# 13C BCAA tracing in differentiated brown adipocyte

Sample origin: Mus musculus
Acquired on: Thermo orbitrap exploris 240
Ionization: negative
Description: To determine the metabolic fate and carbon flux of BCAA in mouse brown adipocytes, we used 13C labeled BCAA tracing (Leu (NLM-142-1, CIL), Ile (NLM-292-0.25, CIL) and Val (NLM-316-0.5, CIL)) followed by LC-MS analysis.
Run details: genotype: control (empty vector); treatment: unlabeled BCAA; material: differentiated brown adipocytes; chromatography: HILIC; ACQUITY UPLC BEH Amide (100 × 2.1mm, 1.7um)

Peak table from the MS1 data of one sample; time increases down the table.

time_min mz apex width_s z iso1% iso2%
8.99 119.0350 3.9e5 35 - - -
8.99 179.0381 1.9e5 3 - - -
9.02 116.9286 6.1e5 40 - - -
9.02 192.9553 7.9e4 25 - - -
9.03 246.9813 1.1e5 75 - - -
9.06 195.9058 6.1e5 24 - - -
9.06 179.0381 2.0e5 7 - - -
9.09 154.9474 6.3e5 12 - - -
9.09 166.9837 3.3e5 18 - - -
9.14 173.9575 5.4e5 31 - - -
9.14 166.9837 3.5e5 7 - - -
9.16 121.0295 1.7e5 66 - - -
9.16 305.0233 1.3e5 67 - - -
9.20 154.9474 6.6e5 10 - - -
9.20 119.0350 3.7e5 13 - - -
9.20 179.0381 2.2e5 8 - - -
9.20 101.0244 1.8e5 53 - - -
9.20 201.0256 1.3e5 115 - - -
9.24 195.9058 6.3e5 9 - - -
9.24 135.9451 1.7e5 26 - - -
9.25 232.9247 9.1e5 39 - - -
9.25 166.9837 3.6e5 3 - - -
9.28 173.9575 5.4e5 9 - - -
9.30 116.9286 5.5e5 7 - - -
9.32 119.0350 3.8e5 6 - - -
9.38 195.9058 6.5e5 9 - - -
9.40 73.0295 2.7e5 22 - - -
9.40 179.0381 2.2e5 3 - - -
9.43 288.9091 2.0e5 63 - - -
9.43 135.9451 2.0e5 13 - - -
9.45 166.9837 4.0e5 12 - - -
9.46 179.0381 2.4e5 5 - - -
9.47 195.9058 6.4e5 6 - - -
9.47 263.0126 8.6e4 71 - - -
9.49 173.9575 5.9e5 11 - - -
9.50 116.9286 5.5e5 25 - - -
9.50 87.0087 1.8e5 44 - - -
9.51 112.9856 9.7e5 42 - - -
9.51 236.9531 4.1e5 90 - - -
9.53 195.9058 6.6e5 35 - - -
9.53 192.9114 2.3e5 64 - - -
9.53 350.8600 2.0e5 72 1 33 -
9.54 135.9451 2.1e5 12 - - -
9.54 292.9460 1.8e5 79 - - -
9.56 154.9474 7.5e5 11 - - -
9.56 126.9051 1.5e5 85 - - -
9.57 166.9837 3.9e5 38 - - -
9.62 154.9474 8.1e5 7 - - -
9.65 119.0350 4.3e5 18 1 6 -
9.65 227.0050 2.4e5 86 - - -
9.65 381.0089 9.4e4 63 - - -
9.67 179.0381 2.2e5 6 - - -
9.67 90.0277 1.5e5 195 - - -
9.67 123.9021 1.1e5 70 - - -
9.68 173.9575 6.1e5 12 - - -
9.69 119.0350 4.1e5 39 1 7 -
9.71 223.0200 2.5e5 93 - - -
9.72 73.0295 2.5e5 4 - - -
9.72 325.9675 7.9e4 74 - - -
9.75 237.9502 1.5e5 82 - - -
9.76 179.0381 2.2e5 6 - - -
9.76 234.9215 1.2e5 70 - - -
9.77 154.9474 7.9e5 9 - - -
9.77 116.9286 5.0e5 14 - - -
9.77 315.9280 2.0e5 66 - - -
9.77 683.2678 2.0e5 10 1 31 -
9.77 155.9470 9.2e4 82 - - -
9.77 244.9611 8.4e4 70 - - -
9.79 174.9547 4.3e5 83 - - -
9.79 391.9079 3.0e5 64 1 26 -
9.79 299.0063 1.6e5 66 - - -
9.79 234.9759 9.6e4 69 - - -
9.80 173.9574 7.0e5 7 1 15 2
9.80 75.0087 1.9e5 119 - - -
9.80 233.9243 1.8e5 73 1 15 -
9.83 314.9308 2.8e5 77 - - -
9.83 295.9205 1.1e5 77 - - -
9.84 129.0558 8.8e4 208 - - -
9.86 370.8684 1.1e5 58 - - -
9.86 171.1027 8.4e4 120 - - -
9.87 173.9574 6.2e5 14 - - -
9.87 114.9363 1.3e5 62 - - -
9.87 83.0250 7.8e4 132 - - -
9.88 233.9787 1.3e5 71 - - -
9.90 112.9856 1.0e6 32 - - -
9.90 154.9474 7.9e5 15 - - -
9.90 310.9022 5.3e5 60 - - -
9.90 126.9051 1.7e5 25 - - -
9.90 78.9188 9.6e4 68 - - -
9.90 330.8617 8.3e4 49 1 16 90
9.91 292.8916 2.0e5 62 - - -
9.91 80.9168 1.0e5 77 - - -
9.91 304.9280 8.6e4 56 - - -
9.91 364.8888 8.4e4 54 - - -
9.91 184.0285 7.9e4 86 - - -
9.93 286.9121 4.6e5 58 - - -
9.93 311.9018 1.0e5 63 - - -
9.94 250.9816 1.3e5 76 - - -
9.94 336.9644 1.0e5 67 - - -
9.95 210.9316 6.2e5 59 - - -
9.95 235.1816 2.7e5 10 1 15 -
9.95 252.8842 2.3e5 59 - - -
9.95 209.9342 1.6e5 58 1 16 42
9.97 254.8820 2.3e5 23 - - -
9.97 162.9559 2.0e5 4 - - -
9.98 472.9516 7.7e4 13 - - -
9.99 135.9451 6.4e5 16 - - -
9.99 196.9943 5.4e5 98 - - -
9.99 254.9611 2.4e5 77 - - -
10.01 394.9741 2.8e5 14 1 10 46
10.01 162.9560 2.4e5 12 - - -
10.01 252.9243 1.8e5 12 - - -
10.01 348.9342 1.1e5 15 1 25 -
10.02 414.8755 2.2e5 17 1 36 -
10.02 474.8425 2.1e5 15 1 35 21
10.02 236.9880 1.0e5 17 - - -
10.02 164.9514 9.9e4 12 - - -
10.02 96.9601 9.4e4 23 - - -
10.04 396.8648 1.4e5 19 1 29 18
10.05 184.9379 1.8e5 69 - - -
10.06 337.8983 2.3e5 28 - - -
10.06 418.9012 2.3e5 28 - - -
10.06 340.9236 1.9e5 27 - - -
10.09 335.9023 2.6e5 29 - - -
10.09 181.0094 1.1e5 21 - - -
10.10 338.8948 1.4e5 28 - - -
10.15 73.0295 2.7e5 45 - - -
10.16 336.8986 1.0e6 29 - - -
10.16 94.9806 6.3e5 12 - - -
10.16 360.9343 1.0e5 35 - - -
10.16 417.9047 8.0e4 33 - - -
10.29 94.9806 1.1e6 8 - - -
10.31 275.9354 1.6e5 37 - - -
10.33 440.8720 1.3e5 28 - - -
10.36 276.9317 6.4e5 36 - - -
10.37 146.9660 4.3e5 9 - - -
10.37 380.9049 2.3e5 28 1 27 16
10.37 379.9086 1.2e5 26 - - -
10.37 277.9314 1.1e5 34 - - -
10.37 343.8981 1.0e5 23 1 21 -
10.38 404.9414 8.7e4 30 - - -
10.45 146.9660 6.9e5 5 - - -
10.45 241.0013 1.2e5 29 - - -
10.47 339.9268 8.8e5 13 - - -
10.47 383.9338 1.6e5 10 1 21 11
10.47 198.9543 1.4e5 42 - - -
10.47 279.9606 1.2e5 13 - - -
10.47 303.0007 9.7e4 9 - - -
10.48 357.9374 1.1e6 12 1 17 10
10.48 303.9970 3.5e5 11 1 13 -
10.48 96.9774 3.3e5 3 - - -
10.48 356.9410 2.7e5 11 - - -
10.48 338.9304 2.3e5 12 - - -
10.48 330.9191 1.7e5 43 1 25 45
10.48 341.9235 9.5e4 18 - - -
10.48 382.9375 8.6e4 8 - - -
10.50 76.9700 8.4e5 4 - - -
10.51 258.9211 3.4e5 42 - - -
10.52 300.9681 4.4e5 40 - - -
10.52 179.0381 3.6e5 46 - - -
10.52 299.9718 1.1e5 39 - - -
10.52 257.9248 9.5e4 39 - - -
10.54 222.9907 8.1e4 27 - - -
10.55 91.0401 3.8e5 10 - - -
10.56 154.9474 5.1e5 6 - - -
10.56 179.0381 3.7e5 10 - - -
10.56 182.9886 2.0e5 16 - - -
10.59 137.9406 9.9e5 9 1 4 -
10.59 96.9774 4.9e5 7 - - -
10.59 156.9985 1.1e5 22 - - -
10.62 96.9698 3.7e5 10 - - -
10.63 91.0401 2.9e5 29 - - -
10.67 96.9774 4.7e5 6 - - -
10.67 162.9824 2.5e5 301 - - -
10.69 139.9382 1.6e5 41 - - -
10.72 154.9474 5.6e5 11 - - -
10.72 96.9698 4.9e5 6 - - -
10.72 182.9886 2.5e5 12 - - -
10.72 117.9287 1.9e5 16 - - -
10.73 96.9774 4.8e5 5 - - -
10.76 96.9698 4.9e5 8 - - -
10.76 117.9287 1.8e5 17 - - -
10.77 98.9668 1.9e5 39 - - -
10.78 85.0295 2.5e5 59 - - -
10.84 182.9886 2.4e5 7 - - -
10.85 159.0095 2.0e5 22 - - -
10.92 154.9474 6.3e5 13 - - -
10.95 95.9802 8.0e5 11 - - -
10.97 179.0381 3.3e5 17 - - -
11.00 96.9774 5.2e5 14 - - -
11.04 96.9698 3.5e5 6 - - -
11.06 146.9660 6.6e5 5 - - -
11.07 154.9474 6.5e5 4 - - -
11.07 173.9575 4.7e5 43 - - -
11.07 182.9886 2.4e5 8 - - -
11.15 96.9698 3.3e5 3 - - -
11.18 179.0381 4.0e5 9 - - -
11.25 179.0381 4.0e5 6 - - -
11.26 146.9660 8.1e5 11 - - -
11.26 156.9985 1.5e5 53 - - -
